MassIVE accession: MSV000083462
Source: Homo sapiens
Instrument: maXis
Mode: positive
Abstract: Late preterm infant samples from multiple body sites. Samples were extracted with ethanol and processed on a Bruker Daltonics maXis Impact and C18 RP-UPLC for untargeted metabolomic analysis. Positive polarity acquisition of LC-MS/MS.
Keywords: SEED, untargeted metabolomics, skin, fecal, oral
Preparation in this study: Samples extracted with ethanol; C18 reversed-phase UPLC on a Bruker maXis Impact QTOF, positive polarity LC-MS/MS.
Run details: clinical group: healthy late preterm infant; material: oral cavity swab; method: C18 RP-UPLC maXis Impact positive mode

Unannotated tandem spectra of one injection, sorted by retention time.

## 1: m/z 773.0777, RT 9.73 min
Major (10-100%): 115.078 117.093 389.253 447.295 771.523
Minor (0-10%): 87.044 97.067 99.084 101.096 157.106 157.125 175.135 184.074 186.127 233.178 264.269 313.205 329.194 331.208 371.244 387.238 445.283 448.302 503.323 505.338 561.368 563.382 564.382 619.409 621.422 622.429 679.464 680.464 735.487 737.505 738.509

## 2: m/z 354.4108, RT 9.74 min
Major (10-100%): 354.411
Minor (0-10%): 130.160 352.219

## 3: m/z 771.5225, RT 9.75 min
Major (10-100%): 117.092 184.077 771.522
Minor (0-10%): 87.046 99.082 115.076 157.124 175.132 200.125 203.130 233.172 337.109 371.241 387.239 389.253 390.251 417.241 445.282 447.246 447.297 475.287 503.316 505.335 506.341 533.332 561.361 563.379 591.378 621.420 622.416 679.467 737.509 738.506 748.525 749.014

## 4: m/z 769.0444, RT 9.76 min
Major (10-100%): 87.047 99.083 108.090 115.077 117.093 157.109 175.136 184.076 186.082 200.119 203.131 204.088 233.178 264.273 337.104 389.245 447.279 621.412 748.520

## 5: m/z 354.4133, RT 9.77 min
Major (10-100%): 354.412
Minor (0-10%): 184.078 242.290 352.208

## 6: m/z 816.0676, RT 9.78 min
Major (10-100%): 816.070
Minor (0-10%): 99.083 117.091 157.105 157.125 175.134 184.073 186.128 233.173 389.251 447.294 505.339 506.349 563.380 621.424 622.425 623.431 679.465 680.476 737.509 738.514 795.541

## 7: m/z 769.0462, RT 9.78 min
Major (10-100%): 87.046 99.083 157.122 175.134 184.074 337.110 447.287 475.297 766.542

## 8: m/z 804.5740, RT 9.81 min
Major (10-100%): 81.034 99.083 108.087 115.076 117.093 157.104 157.124 166.128 175.134 186.125 233.178 291.217 313.200 331.209 387.239 389.253 390.253 429.287 445.283 447.293 448.298 505.338 506.343 563.379 564.380 621.420 622.421 677.454 679.464 680.469 737.503 738.520 795.549 796.557 802.890
Minor (0-10%): 503.322

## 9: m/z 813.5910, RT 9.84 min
Major (10-100%): 99.082 115.077 117.092 157.108 157.122 175.134 184.073 186.126 215.148 233.176 234.179 244.168 273.188 291.218 313.201 331.212 371.244 389.253 445.277 447.295 448.299 503.326 505.337 506.339 561.363 563.381 564.381 621.421 622.420 679.463 680.465 737.506 738.512 795.548 796.546 813.584

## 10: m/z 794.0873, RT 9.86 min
Major (10-100%): 87.046 99.083 101.096 108.087 115.077 117.092 137.107 157.124 166.131 175.134 233.175 367.272 425.312
Minor (0-10%): 59.052 79.068 158.127 159.140 184.073 195.153 204.154 215.168 224.172 234.178 251.188 291.220 337.110 380.249 389.249 409.775 426.323 467.321 496.330 505.336 554.375

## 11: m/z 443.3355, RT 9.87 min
Major (10-100%): 389.171 443.338
Minor (0-10%): 179.068 259.035 287.098 315.097 441.320

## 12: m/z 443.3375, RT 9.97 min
Major (10-100%): 389.172 443.338
Minor (0-10%): 179.070 259.036 315.098

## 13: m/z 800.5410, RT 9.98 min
Major (10-100%): 117.092 175.137 505.338 800.543
Minor (0-10%): 87.048 108.091 115.077 157.107 233.180 313.204 389.253 417.249 447.298 467.311 467.808 503.322 525.849 563.379 621.423 679.459 737.507 738.518 795.538

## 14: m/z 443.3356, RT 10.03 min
Major (10-100%): 389.172 443.337
Minor (0-10%): 179.069 315.100

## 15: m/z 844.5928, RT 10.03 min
Major (10-100%): 844.588
Minor (0-10%): 81.033 99.082 115.078 117.092 118.095 157.105 157.121 175.134 186.125 215.150 233.176 273.190 302.210 331.214 371.245 389.253 390.256 429.289 447.295 448.302 503.322 505.337 506.342 563.377 564.385 619.399 621.420 622.418 661.457 679.463 680.463 737.509 738.508 795.548 796.551

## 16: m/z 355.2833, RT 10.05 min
Major (10-100%): 354.414 355.283 355.414

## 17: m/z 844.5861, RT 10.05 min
Major (10-100%): 844.588
Minor (0-10%): 99.081 115.078 117.091 157.105 157.123 175.135 186.126 215.149 233.173 244.170 313.201 331.211 371.242 389.255 390.257 429.284 445.284 447.295 448.294 503.321 505.339 506.337 561.363 563.378 564.382 619.407 621.421 622.424 677.450 679.466 680.461 737.504 738.513 795.546 796.544

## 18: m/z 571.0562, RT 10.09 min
Major (10-100%): 571.055
Minor (0-10%): 99.082 156.079 174.073 175.071 175.133 183.078 203.094 207.020 209.032 211.030 232.116 247.041 249.063 261.116 261.135 262.133 300.291 305.089 307.103 309.106 337.111 365.151 389.257 423.184 425.191 438.293 447.295 481.236 503.323 505.337 506.341 563.386 564.378

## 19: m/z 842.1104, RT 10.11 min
Major (10-100%): 81.034 99.082 115.078 117.093 157.106 157.123 175.134 177.118 186.126 206.142 215.147 233.176 273.189 291.215 313.202 331.210 349.262 371.251 389.255 447.294 448.298 505.334 506.337 561.367 563.380 564.380 619.400 621.421 622.425 677.444 679.465 680.466 737.506 738.511 795.544 796.556

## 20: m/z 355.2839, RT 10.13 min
Major (10-100%): 354.413 355.285
Minor (0-10%): 355.410

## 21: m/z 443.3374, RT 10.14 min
Major (10-100%): 443.337
Minor (0-10%): 179.071 259.037 315.100 389.174 441.324

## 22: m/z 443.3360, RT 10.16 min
Major (10-100%): 389.173 443.336
Minor (0-10%): 179.066 259.035 315.102 333.108 441.326

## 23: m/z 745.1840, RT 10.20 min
Major (10-100%): 117.093 496.332 745.187
Minor (0-10%): 157.121 175.133 186.122 215.145 313.204 331.211 371.243 380.256 380.749 389.250 409.269 409.767 429.282 437.281 438.294 438.789 447.296 467.315 496.842 505.337 525.355 554.375 563.388 583.402 621.422 737.499

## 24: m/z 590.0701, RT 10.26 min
Major (10-100%): 590.069
Minor (0-10%): 117.093 154.061 174.073 175.137 203.094 204.092 209.033 232.114 233.116 233.176 247.049 249.064 307.107 313.201 365.146 389.250 390.260 409.271 409.765 423.191 438.293 447.291 467.307 467.814 505.334 561.375 563.377

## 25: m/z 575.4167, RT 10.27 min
Major (10-100%): 87.046 99.081 108.088 115.077 117.094 137.108 157.122 166.129 175.136 233.174 389.251 447.295 505.339 563.380 575.415
Minor (0-10%): 81.074 97.104 195.153 247.244 261.113 265.253 291.216 297.285 313.198 331.212 337.108 371.238 387.237 390.257 445.281 448.303 476.129 506.341 561.363 564.385 572.035

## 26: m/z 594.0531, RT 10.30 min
Major (10-100%): 174.074 249.064 563.379 590.405 590.740 591.073 591.405
Minor (0-10%): 176.071 191.024 203.097 204.090 209.033 232.115 236.242 247.048 251.062 261.137 290.157 305.087 307.109 308.107 331.210 347.135 363.127 365.144 389.253 423.193 425.181 447.289 481.227 505.335 539.270 564.382 590.073 591.744 592.065

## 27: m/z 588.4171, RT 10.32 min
Major (10-100%): 115.078 117.093 154.057 157.104 174.074 175.135 186.127 203.095 215.158 232.115 233.112 247.048 249.063 261.136 262.136 313.198 331.216 351.236 365.147 371.238 380.245 389.252 409.275 409.776 438.284 447.295 467.315 475.995 505.337 558.018 559.020 563.377 586.052

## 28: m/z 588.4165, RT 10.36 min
Major (10-100%): 117.092 174.073 175.072 191.021 203.096 251.058 307.112 313.204 380.250 389.246 409.264 438.283 447.297 448.295 467.310 476.005 481.233 496.330 505.332 558.019 559.019 586.050

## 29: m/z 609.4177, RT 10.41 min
Major (10-100%): 609.416
Minor (0-10%): 99.084 115.075 155.079 157.106 175.133 262.132 266.286 365.148 380.247 389.262 409.260 447.293 448.304 505.337 563.370 603.418 606.424

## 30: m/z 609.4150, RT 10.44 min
Major (10-100%): 609.417
Minor (0-10%): 81.034 99.083 115.077 117.092 155.079 174.073 175.134 186.125 203.092 249.059 261.135 266.286 307.107 313.206 371.240 380.246 380.747 389.255 409.270 438.290 447.293 448.298 467.308 496.334 505.334 525.365 563.380 564.379

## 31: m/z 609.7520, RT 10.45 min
Major (10-100%): 609.752
Minor (0-10%): 99.081 115.076 117.093 155.080 157.123 174.073 186.127 203.093 209.035 232.114 233.112 249.066 307.103 313.202 331.207 342.218 351.227 371.244 389.253 409.263 409.768 438.291 447.300 448.298 467.312 467.809 496.330 496.833 503.325 505.337 506.343 525.359 563.381 608.065

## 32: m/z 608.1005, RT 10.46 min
Major (10-100%): 115.076 117.090 155.081 157.125 174.074 175.133 186.126 203.093 204.092 232.115 249.064 261.136 273.167 313.201 351.230 371.246 380.247 380.751 389.251 409.272 409.769 438.292 438.791 447.294 448.295 467.306 481.234 496.338 505.334 525.352 563.380

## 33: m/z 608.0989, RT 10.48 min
Major (10-100%): 87.047 117.093 155.081 157.124 174.072 175.072 175.136 186.125 203.095 232.115 233.174 249.066 261.134 313.199 331.212 365.154 371.240 380.245 389.255 409.270 438.290 438.801 447.294 448.295 467.313 496.334 496.833 505.338 506.342 525.862 563.376 564.388

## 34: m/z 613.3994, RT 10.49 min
Major (10-100%): 609.752 610.086 610.419 610.757
Minor (0-10%): 154.060 155.078 174.072 175.070 203.094 204.093 207.018 209.031 232.116 233.114 247.047 249.063 251.059 261.136 289.096 291.093 305.088 307.106 347.139 363.140 365.145 389.252 423.187 447.294 481.231 505.337 539.275 563.377 597.316 598.319 609.412 611.090

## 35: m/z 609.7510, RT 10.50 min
Major (10-100%): 609.751
Minor (0-10%): 117.093 174.074 175.070 175.136 186.125 191.022 203.093 204.094 209.033 232.115 247.049 249.063 261.137 307.104 313.200 331.209 351.225 371.239 380.245 389.253 409.272 409.767 423.186 438.288 447.295 467.312 467.811 496.335 505.338 506.342 525.353 539.276 554.374 563.378 564.386

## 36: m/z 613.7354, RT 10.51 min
Major (10-100%): 174.074 175.071 203.093 209.032 232.116 233.113 247.049 249.065 307.104 309.100 365.146 481.237 505.337 539.276 563.376 609.754 610.088 610.420 610.755 611.086
Minor (0-10%): 117.093 154.057 239.098 251.055 261.136 290.159 305.090 331.212 371.240 389.255 423.192 425.191 447.290 564.378 597.314 610.346

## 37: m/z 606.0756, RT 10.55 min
Major (10-100%): 117.092 157.104 174.075 175.132 203.095 232.117 233.114 233.175 261.140 262.136 313.200 331.211 342.224 351.228 371.243 380.250 380.751 389.251 409.271 429.283 438.295 438.791 445.277 447.294 448.299 467.307 467.809 496.330 496.832 505.337 525.355 525.856 563.373 564.380 603.416

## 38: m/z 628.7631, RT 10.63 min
Major (10-100%): 628.762
Minor (0-10%): 115.076 117.090 174.072 175.070 175.133 186.123 204.088 232.112 233.116 239.096 247.054 249.060 351.231 380.250 389.255 400.267 409.275 438.785 447.292 467.307 467.807 496.333 505.333 554.370 563.376 564.380 619.402 621.417 622.414 623.427 625.041

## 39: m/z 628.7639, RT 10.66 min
Major (10-100%): 628.764
Minor (0-10%): 115.075 117.092 157.107 174.071 175.073 175.134 186.126 203.096 232.114 233.116 249.061 261.130 331.208 342.219 380.244 380.749 389.252 409.270 409.761 438.288 438.794 447.292 467.310 467.815 496.331 505.338 506.341 525.362 563.379 583.901 621.419

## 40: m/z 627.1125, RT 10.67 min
Major (10-100%): 447.295 563.379 621.424 624.036 625.042
Minor (0-10%): 99.082 115.077 117.092 155.081 175.134 186.126 203.095 233.178 261.138 313.201 331.208 380.248 387.236 389.251 409.266 429.278 438.293 438.789 457.994 467.312 467.812 477.996 496.324 505.338 525.348 542.009 560.024 564.374 622.031 622.422 623.033
